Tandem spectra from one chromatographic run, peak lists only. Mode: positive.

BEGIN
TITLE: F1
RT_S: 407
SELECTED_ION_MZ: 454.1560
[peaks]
133.1016,0.42
135.1268,0.45
144.9405,0.45
147.0825,0.44
149.0993,0.41
157.0892,0.45
197.0516,0.43
217.1417,0.44
318.8756,0.52
345.1049,0.43
347.1406,0.45
351.9724,0.60
361.2181,0.41
367.8618,0.42
372.1863,0.44
388.0423,0.51
393.2801,0.46
404.4731,0.44
414.2666,0.45
417.2564,0.44
418.1916,0.51
438.1755,1.00
439.1835,0.43
439.3110,0.41
439.6989,0.46
443.1516,0.44
451.2572,0.48
452.2260,0.41
END

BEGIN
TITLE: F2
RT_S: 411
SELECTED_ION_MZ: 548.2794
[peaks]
164.0287,0.12
176.0698,0.15
177.0831,0.10
194.0817,0.27
222.1485,0.11
252.1198,0.17
281.0989,0.41
303.1272,0.09
308.1495,1.00
309.1513,0.18
344.2181,0.96
345.2207,0.15
345.2567,0.12
353.2841,0.10
359.2662,0.10
362.2261,0.14
363.2326,0.24
367.2251,0.10
380.1643,0.38
381.1675,0.23
458.2847,0.27
459.2954,0.21
476.3047,0.67
477.3045,0.25
512.3043,0.14
530.3105,0.30
531.2986,0.12
532.3646,0.10
END

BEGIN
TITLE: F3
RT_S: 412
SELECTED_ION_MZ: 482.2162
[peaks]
122.0329,0.72
134.0244,0.40
136.0119,0.46
155.0959,0.46
194.0387,0.39
197.0322,0.52
231.0973,0.38
233.1219,0.44
237.0049,0.42
242.0206,0.44
288.1622,0.39
289.1314,0.71
290.1345,1.00
299.7731,0.38
319.1176,0.43
321.1169,0.66
330.1399,0.41
331.1364,0.46
339.1877,0.38
340.2034,0.39
372.1730,0.40
381.7585,0.38
389.1839,0.55
395.9957,0.46
452.2827,0.54
480.1419,0.38
480.2374,0.41
480.2708,0.98
END

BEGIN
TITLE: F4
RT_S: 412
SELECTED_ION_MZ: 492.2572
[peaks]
136.1024,0.14
147.1406,0.16
171.0695,0.13
178.0375,0.13
180.0233,0.14
195.1746,0.33
196.1777,0.20
207.0079,0.14
233.1159,0.13
240.9972,0.16
255.0643,0.14
255.1374,0.13
265.1454,0.13
271.1136,0.18
288.1960,0.14
289.9211,0.15
306.2069,0.72
359.2179,0.20
383.2446,0.13
420.2717,0.60
421.2769,0.23
429.2120,0.13
472.3875,0.13
473.7246,0.17
477.3081,0.18
489.2779,0.85
489.3566,0.14
490.2802,1.00
END

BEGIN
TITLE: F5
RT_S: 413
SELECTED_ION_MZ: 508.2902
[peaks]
91.0490,0.25
105.0694,0.35
134.0882,0.26
165.1368,0.38
172.0936,0.49
173.0764,0.48
174.0273,0.27
205.1238,1.00
218.9014,0.26
235.1096,0.28
243.9494,0.46
267.1739,0.29
278.1492,0.27
300.1474,0.50
308.0483,0.27
313.1886,0.52
339.3561,0.33
343.2226,0.27
355.1599,0.27
355.9364,0.31
362.8953,0.26
363.1227,0.26
406.1434,0.26
450.7986,0.29
451.3352,0.26
505.2317,0.26
505.3254,0.36
506.1533,0.27
END

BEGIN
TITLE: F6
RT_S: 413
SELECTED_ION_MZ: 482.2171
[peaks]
119.0904,0.23
126.9832,0.21
136.0118,0.22
154.0248,0.25
165.0418,0.23
173.0110,0.23
181.0845,0.23
190.0958,0.21
194.0387,0.24
203.1019,0.21
218.0839,0.26
226.2444,0.24
231.1068,0.43
244.9168,0.22
257.0794,0.26
276.1266,0.31
288.1174,0.59
290.1346,0.23
321.1179,0.22
322.1384,0.25
330.1347,0.24
344.2333,0.23
345.2602,0.25
372.1212,0.22
414.1048,0.23
421.1899,0.29
435.2009,0.21
480.2762,1.00
END

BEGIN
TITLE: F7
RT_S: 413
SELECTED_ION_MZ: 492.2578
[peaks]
135.1176,0.10
147.0753,0.09
195.1729,0.28
196.1768,0.24
225.0639,0.08
253.1170,0.10
261.1434,0.09
263.0986,0.09
269.1874,0.10
306.2021,0.43
307.2065,0.36
307.8807,0.10
310.2135,0.10
329.2546,0.08
330.2444,0.18
338.1880,0.10
359.2245,0.10
365.2267,0.13
366.2229,0.10
367.2593,0.08
383.2296,0.09
390.6530,0.09
420.2715,0.59
421.2722,0.31
439.1277,0.09
489.2755,0.93
490.1900,0.12
490.2799,1.00
END

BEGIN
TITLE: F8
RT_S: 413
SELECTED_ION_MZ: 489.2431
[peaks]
91.0547,0.17
97.1066,0.22
136.0748,0.20
177.1068,0.19
195.1740,1.00
196.1779,0.28
212.2068,0.18
214.0831,0.20
219.0663,0.17
258.1524,0.22
259.0226,0.18
278.0861,0.52
288.1970,0.34
306.2033,0.88
310.1505,0.18
330.2441,0.39
337.1952,0.39
338.2026,0.18
365.2278,0.36
377.1581,0.16
383.2432,0.24
389.3054,0.19
420.2740,0.93
421.2770,0.27
471.2680,0.23
486.2249,0.29
487.2879,0.18
487.4189,0.18
END

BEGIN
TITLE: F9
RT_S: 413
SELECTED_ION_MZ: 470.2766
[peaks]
96.0420,0.20
116.0683,0.17
121.0634,0.18
163.9883,0.15
165.1317,0.16
171.1345,0.15
238.2197,1.00
239.2210,0.62
250.9061,0.23
266.2109,0.74
266.2641,0.28
267.2169,0.41
302.1611,0.85
303.1548,0.32
305.1534,0.17
335.2382,0.18
341.2057,0.18
351.2190,0.15
371.1700,0.15
380.2774,0.83
403.3856,0.22
404.1092,0.15
406.1916,0.18
437.2703,0.18
452.3030,0.17
453.2985,0.23
455.7289,0.20
468.4174,0.16
END

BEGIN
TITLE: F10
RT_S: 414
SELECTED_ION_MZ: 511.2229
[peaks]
120.0215,0.20
159.1131,0.20
167.0703,0.19
171.1398,0.21
181.1891,0.20
184.0524,0.20
232.1206,0.20
257.0126,0.21
273.1550,0.19
293.0869,0.21
299.1569,0.19
311.1289,0.20
320.0850,0.20
328.1884,1.00
340.1961,0.17
377.2072,0.19
389.1682,0.22
390.0558,0.22
396.1954,0.21
436.2393,0.20
442.2509,0.21
443.2543,0.25
454.3202,0.17
466.2629,0.23
469.1518,0.23
491.2833,0.19
508.3322,0.34
509.3859,0.20
END

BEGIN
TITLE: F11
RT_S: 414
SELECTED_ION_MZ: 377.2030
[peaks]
115.9545,0.39
153.0166,0.42
157.0544,0.38
158.0058,0.50
167.1037,0.41
183.0766,0.36
198.1676,0.38
208.0827,0.44
211.1012,0.45
214.9516,0.42
215.1179,0.52
229.1054,0.40
241.1146,0.50
244.1703,0.50
244.2045,0.40
246.1546,0.50
249.1163,0.36
274.0567,0.36
276.1521,0.39
299.2054,0.79
310.2067,0.66
312.1229,0.50
319.1567,0.36
331.1456,0.37
331.2650,0.36
375.2117,0.75
375.2490,1.00
375.3175,0.48
END

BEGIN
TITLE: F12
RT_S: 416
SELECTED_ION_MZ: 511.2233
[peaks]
151.1202,0.44
209.1373,0.28
277.0588,0.49
282.9781,0.36
284.1909,0.30
288.9159,0.33
300.1247,0.32
328.1842,1.00
329.1914,0.47
332.1779,0.28
339.0742,0.30
343.1897,0.29
355.1864,0.35
409.2409,0.28
437.2540,0.27
440.2628,0.41
442.2536,0.81
443.2484,0.59
445.1060,0.28
445.1899,0.28
483.2117,0.27
508.2598,0.47
508.3127,0.34
508.3402,0.50
508.5812,0.28
509.1975,0.29
509.2715,0.52
509.3403,0.38
END

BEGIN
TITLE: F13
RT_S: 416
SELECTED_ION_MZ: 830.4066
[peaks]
173.1341,0.38
199.1070,0.15
213.1673,0.19
233.1341,0.18
278.1394,0.18
288.1690,0.20
313.2698,0.19
329.2332,0.16
373.9198,0.17
393.2530,0.15
395.1806,0.17
408.2336,0.17
419.2954,0.23
429.1256,0.16
452.2043,0.27
456.1838,0.17
470.2364,0.20
493.1240,0.16
494.8131,0.15
511.2583,1.00
512.2726,0.41
542.1317,0.16
665.3871,0.16
692.3568,0.17
693.4095,0.20
709.3405,0.17
721.0532,0.15
756.4390,0.20
END

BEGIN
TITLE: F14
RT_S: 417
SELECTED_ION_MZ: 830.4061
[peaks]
176.0785,0.15
190.1179,0.12
224.9476,0.15
288.1576,0.21
290.1651,0.12
313.2769,0.14
361.2412,0.12
380.8651,0.13
480.9882,0.14
492.8810,0.14
494.2866,0.24
511.2603,1.00
511.9982,0.12
512.2611,0.33
512.8629,0.16
514.2709,0.32
561.3802,0.12
588.7253,0.12
613.3063,0.12
628.2962,0.14
708.3680,0.28
709.3637,0.12
753.9879,0.12
755.4293,0.14
795.4722,0.12
827.5639,0.13
828.3220,0.12
828.4766,0.18
END

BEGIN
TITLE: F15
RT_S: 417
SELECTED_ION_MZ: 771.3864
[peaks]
123.0813,0.57
192.0513,0.57
214.1182,0.59
226.1189,0.65
276.1356,0.57
319.1283,0.66
321.1930,0.62
341.2111,0.99
342.2137,0.59
343.2266,0.60
367.9805,0.66
382.2680,0.65
437.2997,0.82
449.1319,0.62
454.1889,0.66
455.2112,0.59
456.1923,0.65
472.8893,0.78
514.2606,1.00
517.0526,0.65
563.1210,0.57
574.3419,0.59
585.1825,0.79
678.3722,0.68
715.1193,0.57
723.8392,0.66
735.4094,0.59
755.3925,0.59
END

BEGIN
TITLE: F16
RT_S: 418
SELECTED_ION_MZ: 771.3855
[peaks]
112.0543,0.71
128.9524,0.62
145.1011,0.73
158.9624,0.67
269.9582,0.68
283.1920,0.67
300.1829,0.79
302.1613,0.76
322.1918,0.70
341.2048,0.65
345.2379,0.95
359.1264,1.00
409.1358,0.67
438.9108,0.83
442.2516,0.64
509.3226,0.73
514.2690,0.79
531.2217,0.65
575.9253,0.64
634.8810,0.71
636.3702,0.67
681.7490,0.68
718.0157,0.86
735.4919,0.64
762.9180,0.67
767.5135,0.71
768.4369,0.88
769.8136,0.67
END

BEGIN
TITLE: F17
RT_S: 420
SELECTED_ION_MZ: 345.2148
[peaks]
59.0211,0.40
95.0580,0.38
112.1091,0.37
117.0690,0.44
133.0833,0.40
143.0831,0.39
158.9675,0.44
187.1476,0.41
193.0836,0.77
194.0866,0.42
231.1666,0.37
246.1982,0.49
253.2246,0.59
254.0484,0.39
260.0001,0.41
261.1820,0.39
269.1972,0.38
280.9133,0.34
281.2602,0.56
301.1455,0.39
303.2171,0.44
305.2472,0.50
328.2121,0.41
329.2438,0.35
331.1924,0.36
334.1426,0.38
343.1864,0.36
343.2218,1.00
END

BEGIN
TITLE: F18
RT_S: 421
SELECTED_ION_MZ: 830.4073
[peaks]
92.0618,0.43
140.1427,0.36
166.0842,0.36
186.0660,0.45
192.9124,0.36
194.1232,0.38
288.1433,0.57
295.2024,0.37
311.1219,0.53
359.9150,0.36
401.2409,0.38
440.2334,0.40
452.2168,0.96
471.2324,1.00
509.2403,0.55
521.0547,0.38
611.6320,0.45
612.3683,0.58
628.8528,0.53
692.3526,0.55
708.3641,0.72
722.6938,0.37
737.2824,0.40
745.8045,0.42
756.4340,0.42
764.8157,0.40
785.3089,0.39
828.4648,0.58
END

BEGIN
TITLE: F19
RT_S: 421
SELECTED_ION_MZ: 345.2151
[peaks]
91.0566,0.25
184.1630,0.26
194.0941,0.25
213.1585,0.25
239.1414,0.29
240.2441,0.37
248.1344,0.29
251.1805,0.35
279.2220,0.26
286.3144,0.24
305.2585,0.33
321.1323,0.28
343.1748,0.30
343.2215,1.00
END

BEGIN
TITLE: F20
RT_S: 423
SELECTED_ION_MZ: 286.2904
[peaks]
103.0762,0.26
107.9645,0.29
109.1024,0.23
111.1191,0.27
129.9846,0.26
133.1039,0.22
141.1689,0.22
141.9667,0.19
154.1248,0.21
156.1057,0.22
174.9580,0.19
184.1143,0.23
205.0856,0.30
218.9160,0.20
229.9732,0.24
239.1781,0.21
252.2345,0.22
258.0915,0.21
267.1574,0.23
267.1900,0.28
268.3059,0.23
269.3080,0.19
271.1100,0.23
284.0530,0.21
284.0999,0.19
284.1871,0.20
284.2935,0.46
284.3314,1.00
END

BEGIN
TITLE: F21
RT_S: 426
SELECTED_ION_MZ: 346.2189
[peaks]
154.0224,0.75
168.0721,0.74
190.8841,0.65
200.1387,0.59
208.0311,1.00
271.2349,0.87
279.1856,0.55
280.2704,0.70
285.1308,0.72
287.2377,0.55
305.2405,0.55
325.3784,0.77
344.2146,0.71
END

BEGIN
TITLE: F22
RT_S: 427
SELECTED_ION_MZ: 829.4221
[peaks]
123.0815,1.00
160.0760,0.86
189.0935,0.77
216.9223,0.75
220.1723,0.98
243.9437,0.79
257.1501,0.72
288.9280,0.79
376.9501,0.72
388.1764,0.79
453.8247,0.74
487.3055,0.75
509.6066,0.86
535.3993,0.74
545.2543,0.74
589.1508,0.81
616.7904,0.72
618.3329,0.75
651.3547,0.70
713.7747,0.74
737.2889,0.74
760.8658,0.81
761.4202,0.74
764.4592,0.72
787.1565,0.81
825.4623,0.70
825.5231,0.74
827.4427,0.70
END

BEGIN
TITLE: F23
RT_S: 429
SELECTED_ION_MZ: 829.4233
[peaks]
259.1671,0.65
268.1573,0.79
273.2013,0.79
308.1501,0.85
311.2498,1.00
319.0362,0.58
372.1871,0.65
401.2234,0.62
408.2277,0.61
413.2032,0.61
452.2029,0.64
453.2273,0.61
510.1546,0.91
512.3634,0.70
543.2816,0.59
559.9251,0.62
619.4168,0.86
667.8380,0.68
668.1053,0.70
671.9316,0.61
687.6905,0.59
693.8922,0.76
717.3510,0.62
748.7423,0.62
760.4103,0.58
777.5128,0.64
795.5010,0.73
827.3524,0.68
END

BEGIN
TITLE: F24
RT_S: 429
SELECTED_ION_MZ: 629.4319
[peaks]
126.9677,0.02
256.1970,0.02
311.2560,0.14
312.2568,0.05
338.1848,0.02
341.2097,1.00
342.2135,0.23
342.7258,0.03
343.2188,0.04
344.2191,0.02
345.2395,0.11
345.3089,0.02
346.2474,0.03
374.2087,0.03
430.9207,0.02
487.2396,0.03
604.2061,0.02
END

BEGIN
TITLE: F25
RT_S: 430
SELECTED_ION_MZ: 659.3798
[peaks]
341.2094,1.00
342.2135,0.28
343.2140,0.03
345.2378,0.11
369.2392,0.04
370.2451,0.02
373.2283,0.06
END

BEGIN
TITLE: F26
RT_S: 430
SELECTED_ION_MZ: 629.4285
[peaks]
288.9229,0.03
310.9187,0.03
311.2554,0.22
312.2609,0.07
313.2630,0.05
332.9513,0.02
337.1407,0.02
341.2083,1.00
342.2115,0.20
345.2037,0.02
345.2401,0.03
424.9078,0.03
529.2803,0.02
END

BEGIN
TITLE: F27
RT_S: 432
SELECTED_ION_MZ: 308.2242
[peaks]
105.0695,0.46
109.0984,0.69
149.1360,0.58
153.0586,0.53
167.0241,0.49
167.0729,0.54
181.0874,0.52
181.1169,0.59
182.9798,0.67
183.0875,0.70
209.1230,0.51
215.1852,0.67
223.1312,0.75
224.1368,0.49
226.9784,0.53
245.1382,0.64
247.8933,0.47
253.1817,0.55
266.2839,0.57
277.1715,0.78
277.2145,0.71
292.9543,0.47
301.2080,0.74
306.1692,1.00
306.2425,0.51
END

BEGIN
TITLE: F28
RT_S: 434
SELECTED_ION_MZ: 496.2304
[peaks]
122.0924,0.56
136.0503,0.86
140.9613,0.53
157.0097,0.63
175.0742,0.54
179.0532,0.53
190.0934,0.54
193.1057,0.56
195.0296,0.48
211.0465,0.47
226.9470,0.69
231.1005,1.00
272.2944,0.55
272.9120,0.69
278.1031,0.48
304.1540,0.86
335.1528,0.49
343.9423,0.57
358.1575,0.47
368.8935,0.49
376.1972,0.71
384.1689,0.80
398.2322,0.49
430.9330,0.53
452.0844,0.56
454.2274,0.58
459.9611,0.49
493.2957,0.51
END

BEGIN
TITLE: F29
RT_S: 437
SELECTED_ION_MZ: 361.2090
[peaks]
135.1201,0.05
150.0168,0.04
158.9602,0.06
173.0946,0.07
179.1000,0.10
194.1274,0.09
205.1173,0.05
223.1325,0.08
232.1443,0.06
233.1129,0.05
233.1503,0.15
234.1575,0.08
235.1315,0.97
236.1336,0.14
237.1468,0.08
238.1496,0.04
250.1552,0.04
273.1797,0.09
274.1912,1.00
275.1601,0.05
275.1945,0.25
306.1815,0.11
315.1937,0.23
317.1943,0.06
320.2639,0.06
343.2209,0.11
344.2307,0.07
359.2209,0.06
END

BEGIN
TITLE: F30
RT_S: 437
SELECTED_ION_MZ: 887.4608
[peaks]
127.0752,0.85
165.0910,0.90
180.1382,0.70
205.1259,0.64
245.1351,0.73
251.1239,0.85
271.9891,0.76
326.9378,0.73
345.1608,0.71
345.2458,0.75
377.1894,0.85
392.8902,0.75
401.2471,0.64
433.8949,0.70
445.2740,0.73
500.2583,0.68
507.8875,0.80
516.3246,0.80
560.9185,0.70
672.2768,0.83
702.4657,0.66
707.9922,0.70
774.9514,0.71
817.3307,0.73
822.7830,0.68
859.9919,0.86
870.1562,0.75
873.2870,1.00
END

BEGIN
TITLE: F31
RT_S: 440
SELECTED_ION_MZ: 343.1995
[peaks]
111.0815,0.40
119.0878,0.44
129.0723,0.40
145.1004,0.75
147.1167,0.46
159.1117,0.47
165.0730,0.46
167.0086,0.43
169.0994,0.52
171.0810,0.41
173.1232,0.41
177.1334,0.48
183.0836,0.40
185.0943,0.68
201.1292,0.39
202.1297,0.38
213.1266,0.42
215.1442,0.47
217.1243,0.49
221.1309,0.45
240.2288,0.50
249.1871,0.41
281.1919,0.84
299.1967,1.00
327.2300,0.98
334.2301,0.45
341.2078,0.83
341.2665,0.88
END

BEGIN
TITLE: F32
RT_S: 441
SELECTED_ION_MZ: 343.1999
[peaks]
105.0695,1.00
129.0701,0.81
131.0873,0.66
145.1036,0.49
157.0719,0.51
159.1132,0.46
160.1236,0.51
161.0917,0.44
161.1272,0.51
167.0831,0.46
169.0990,0.87
171.1164,0.68
173.0957,0.54
183.1176,0.49
187.1096,0.81
188.0852,0.50
193.1004,0.84
225.1267,0.48
233.1372,0.58
247.1264,0.45
257.1530,0.51
259.1269,0.48
276.1588,0.47
281.1865,0.71
303.2347,0.47
328.2319,0.52
341.2079,0.62
341.2612,0.45
END

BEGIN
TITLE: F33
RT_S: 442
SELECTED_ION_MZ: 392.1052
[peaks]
121.0262,0.06
149.0242,0.06
183.1143,0.06
189.0851,0.05
217.1977,0.06
221.1711,0.05
236.1599,0.08
251.1680,0.06
257.2040,0.05
261.1468,0.05
311.1360,0.06
320.6762,0.08
326.2043,0.13
363.9006,0.08
385.8707,0.06
390.1354,1.00
390.2574,0.12
END

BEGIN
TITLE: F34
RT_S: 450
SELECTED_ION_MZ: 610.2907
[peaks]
107.0880,0.08
176.0652,0.09
194.0786,0.52
195.0808,0.08
233.1671,0.08
252.1180,0.15
275.1667,0.07
303.1152,0.07
308.1467,1.00
309.1508,0.14
330.2043,0.72
331.2066,0.20
348.2198,0.21
349.2135,0.09
400.1769,0.29
401.1797,0.13
444.2086,0.08
444.2744,0.32
445.2730,0.14
456.1998,0.57
457.2083,0.08
462.2835,0.83
463.2850,0.22
499.1380,0.07
592.3250,0.14
593.3210,0.08
599.3306,0.09
608.3188,0.16
END

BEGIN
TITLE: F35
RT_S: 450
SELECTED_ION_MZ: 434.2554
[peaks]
98.9832,0.57
117.0714,0.60
128.9550,0.58
135.1156,0.47
140.1429,0.69
184.9390,0.49
209.1906,0.39
215.1094,0.52
247.0735,0.58
249.8834,0.47
268.9823,0.43
275.2077,0.45
298.0571,0.48
312.2955,0.43
330.1403,0.45
353.3033,0.58
374.2693,1.00
375.2820,0.43
385.2304,0.52
414.1785,0.42
431.2264,0.42
432.1937,0.45
432.2749,0.52
END

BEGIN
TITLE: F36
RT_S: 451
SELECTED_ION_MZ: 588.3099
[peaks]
107.0501,0.02
108.0578,0.03
109.0985,0.07
135.1133,0.04
149.0592,0.02
152.1542,0.03
165.1643,0.14
191.0355,0.02
193.1550,0.04
200.1417,0.02
216.0530,0.02
220.1765,0.02
230.1416,0.03
262.2159,0.04
263.2185,0.02
290.2027,0.02
331.2184,0.02
372.4060,0.02
376.1693,0.04
377.1878,0.03
378.1870,0.06
379.2026,0.04
422.2779,0.02
424.8834,0.02
570.3408,1.00
571.2095,0.02
571.3443,0.37
572.3428,0.13
END

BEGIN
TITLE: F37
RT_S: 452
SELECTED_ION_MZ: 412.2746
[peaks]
96.0948,0.06
107.0859,0.05
111.1151,0.06
121.1008,0.06
128.9707,0.06
142.0846,0.05
144.1013,0.11
159.1158,0.06
171.0021,0.06
182.2083,0.08
182.9422,0.05
209.1971,0.13
210.1969,0.08
227.2634,0.07
228.2091,0.06
230.1699,0.05
240.9882,0.07
268.1606,0.05
278.2491,0.05
352.2845,1.00
353.2910,0.17
369.1572,0.10
370.2923,0.05
383.6895,0.06
387.1813,0.05
387.8471,0.08
397.3156,0.05
410.3206,0.06
END

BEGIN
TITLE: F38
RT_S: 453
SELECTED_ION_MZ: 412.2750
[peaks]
125.1292,0.04
142.0881,0.02
144.1018,0.10
145.1062,0.02
209.1875,0.11
285.1742,0.02
352.2852,1.00
353.2863,0.28
354.2904,0.04
370.2940,0.02
END

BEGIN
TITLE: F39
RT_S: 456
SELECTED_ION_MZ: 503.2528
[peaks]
136.1120,0.04
144.1039,0.06
158.9605,0.05
162.0886,0.05
190.0964,0.07
205.9049,0.06
209.1867,0.05
211.1509,0.07
223.2017,0.14
225.2228,0.06
244.0900,0.05
265.0748,0.06
306.6819,0.05
346.2527,0.06
360.2860,0.06
370.1714,0.07
374.2673,0.13
375.2729,0.06
376.2595,0.05
379.2351,0.05
385.2153,0.06
408.2926,0.05
415.2202,0.05
434.2877,1.00
435.2893,0.19
436.2984,0.10
437.3007,0.06
485.3362,0.05
END

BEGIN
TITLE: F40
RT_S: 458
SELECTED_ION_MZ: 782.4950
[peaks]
128.9595,0.06
144.1037,0.07
176.9880,0.04
210.0823,0.04
217.1510,0.05
273.1619,0.05
313.2701,0.04
352.2831,0.04
361.2378,0.04
369.2567,0.04
371.2780,0.07
374.2710,0.17
375.2736,0.09
406.2644,0.04
411.2925,0.04
419.3162,0.05
433.0337,0.04
434.2876,1.00
434.3696,0.06
435.2884,0.28
436.2810,0.08
436.2953,0.04
437.3043,0.05
472.2973,0.04
483.3565,0.04
489.1783,0.04
512.8635,0.04
673.3042,0.05
END

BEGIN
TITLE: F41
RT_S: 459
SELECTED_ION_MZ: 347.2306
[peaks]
107.9688,0.60
137.0953,0.57
154.0718,0.67
168.0798,0.52
172.1277,0.61
173.1341,0.59
183.0659,0.57
220.9344,0.49
228.1818,0.52
232.1206,0.72
233.9277,0.63
237.1888,0.59
258.1206,0.64
263.2440,0.63
276.1749,0.48
284.9695,0.55
298.9264,0.75
301.2217,0.69
304.1717,1.00
304.8378,0.48
305.2161,0.53
308.2545,0.59
309.1459,0.56
313.3015,0.56
329.2657,0.51
335.7668,0.53
345.2300,0.89
345.3862,0.63
END

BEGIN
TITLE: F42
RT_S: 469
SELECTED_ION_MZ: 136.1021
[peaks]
92.9133,0.22
106.0794,0.24
107.0723,0.20
116.1120,0.30
120.0818,0.30
120.9716,0.18
121.0870,1.00
122.0914,0.17
END

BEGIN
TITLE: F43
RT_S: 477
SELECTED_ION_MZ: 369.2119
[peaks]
128.9549,0.68
143.0785,0.56
145.1013,1.00
147.1166,0.59
176.9694,0.65
185.0390,0.60
185.1311,0.67
189.1181,0.57
212.8945,0.57
232.9855,0.63
263.1280,0.94
267.0897,0.57
282.1221,0.62
299.1847,0.68
305.9188,0.63
311.2731,0.60
317.1448,0.59
326.0356,0.73
330.2667,0.71
350.2657,0.59
352.3502,0.67
353.2433,0.92
355.0667,0.71
362.1836,0.79
366.3605,0.57
366.9777,0.68
367.2310,0.68
END

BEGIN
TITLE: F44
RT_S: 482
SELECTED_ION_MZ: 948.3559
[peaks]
203.1250,0.65
242.9224,0.61
243.9437,0.70
359.1875,0.56
362.9197,0.55
503.2401,0.55
507.3232,0.69
564.8604,0.58
575.1582,0.53
645.4023,0.65
655.2755,0.52
673.2907,0.69
747.2734,0.62
747.8500,0.52
748.9548,0.52
785.3324,0.56
833.3637,0.56
847.3646,0.94
848.3552,0.68
849.3290,0.72
881.5678,0.56
886.4259,1.00
886.4733,0.58
887.4443,0.61
887.7042,0.55
917.3993,0.90
930.4027,0.87
931.4017,0.75
END

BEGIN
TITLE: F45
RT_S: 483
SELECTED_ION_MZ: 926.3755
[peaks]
159.0256,0.29
180.9190,0.29
226.9493,0.47
263.1637,0.30
359.1606,0.34
369.0886,0.31
409.2064,0.39
412.1889,0.29
421.1149,0.39
504.2212,0.32
553.2380,0.55
652.3275,0.30
663.3490,0.30
675.3096,0.29
707.3430,0.49
708.3188,0.37
733.9382,0.37
756.2733,0.32
757.2777,0.38
794.3383,0.58
795.3318,0.34
797.3317,0.37
860.0920,0.29
876.4005,0.61
908.4288,0.61
909.4480,0.52
922.0098,0.89
923.0075,1.00
END

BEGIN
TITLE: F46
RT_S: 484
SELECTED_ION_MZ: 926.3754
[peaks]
359.1606,0.24
409.1964,0.39
458.1800,0.25
503.1971,0.21
504.1899,0.22
521.2023,0.31
535.2146,0.29
553.2354,0.42
657.2948,0.25
675.3016,0.23
707.3267,0.25
708.3361,0.20
710.3040,0.21
756.2751,0.48
794.3247,0.64
795.3275,0.35
796.3307,0.21
826.3618,0.40
858.3998,0.24
863.4415,0.21
876.4053,1.00
877.4122,0.53
878.4183,0.29
880.4487,0.33
890.4182,0.28
894.4167,0.35
908.4280,0.83
909.4285,0.43
END

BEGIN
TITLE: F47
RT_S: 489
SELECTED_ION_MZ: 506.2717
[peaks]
111.0440,0.08
158.9706,0.09
165.1041,0.08
174.0336,0.07
175.9601,0.07
191.1823,0.09
193.0926,0.07
209.1945,0.15
215.0630,0.07
217.1953,0.06
226.9531,0.07
278.2529,0.07
287.2148,0.08
288.9268,0.08
289.2143,0.07
357.2450,0.07
371.1559,0.07
379.2758,0.06
418.2592,0.20
419.2523,0.06
432.6866,0.07
444.3308,0.06
446.2873,1.00
447.2899,0.30
448.2992,0.10
449.2967,0.07
497.5664,0.07
503.3082,0.08
END

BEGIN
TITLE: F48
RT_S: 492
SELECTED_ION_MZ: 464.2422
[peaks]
117.0906,0.54
138.0614,0.66
195.0877,0.63
243.1733,0.73
289.1255,0.56
291.3626,0.54
315.7608,0.57
319.0856,0.61
319.1922,0.61
322.1635,0.63
352.1669,0.74
361.1504,0.60
371.2316,0.74
393.2173,0.50
399.2209,0.57
402.2318,0.57
423.2931,0.76
427.3140,0.57
461.2473,0.66
461.2908,0.60
462.2633,0.51
462.3254,1.00
462.7340,0.64
END

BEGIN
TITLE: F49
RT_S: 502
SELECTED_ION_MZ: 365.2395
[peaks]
90.9769,0.09
110.0334,0.13
111.0437,0.08
113.0592,0.08
149.0926,0.29
158.9648,0.14
175.1162,0.08
179.1036,0.10
180.1199,0.08
184.8684,0.09
199.0677,0.08
207.0938,0.08
221.1473,0.11
222.1593,0.17
232.2934,0.08
235.1387,0.12
237.1428,0.13
247.1701,0.09
251.1572,0.08
263.1623,1.00
264.1674,0.14
303.1896,0.08
307.2598,0.08
336.2518,0.09
347.2558,0.15
348.2525,0.18
362.6947,0.08
363.1557,0.08
END

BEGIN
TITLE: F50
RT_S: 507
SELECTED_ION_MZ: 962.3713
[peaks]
158.9686,0.34
216.9283,0.27
226.9530,0.83
243.9344,0.27
257.0672,0.29
325.0630,0.32
345.1944,0.30
355.1493,0.27
427.2570,0.37
430.9125,0.30
606.2767,0.30
614.1844,0.29
661.8055,0.28
747.3191,0.30
748.3444,0.27
830.3245,0.44
860.3720,0.32
861.1892,0.27
861.3845,0.29
862.3610,1.00
864.4028,0.29
881.4556,0.32
900.4478,0.57
901.4357,0.50
930.4412,0.28
944.4362,0.32
945.4267,0.81
946.4365,0.33
END

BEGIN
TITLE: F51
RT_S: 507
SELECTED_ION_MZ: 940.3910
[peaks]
125.1049,0.33
172.0418,0.39
217.0865,0.45
243.9561,0.39
285.2453,0.33
289.0786,0.33
299.1387,0.37
317.1982,0.33
360.1566,0.48
377.1618,0.36
378.1795,0.43
409.2017,0.52
476.1734,0.38
523.2014,0.50
647.3446,0.38
657.2838,0.37
675.3212,0.40
689.3304,0.35
707.3519,0.35
757.8616,0.33
770.2900,0.61
808.0582,0.46
808.3478,0.61
813.2924,0.37
860.3981,0.35
890.4164,0.70
922.4402,1.00
923.4429,0.43
END

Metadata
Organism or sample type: Cyanobacteria
MS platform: maXis
Preparation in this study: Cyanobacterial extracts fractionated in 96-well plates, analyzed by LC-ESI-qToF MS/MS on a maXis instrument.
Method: LC-ESI-qToF MS/MS, maXis
Title: Cyanobacteria
Accession: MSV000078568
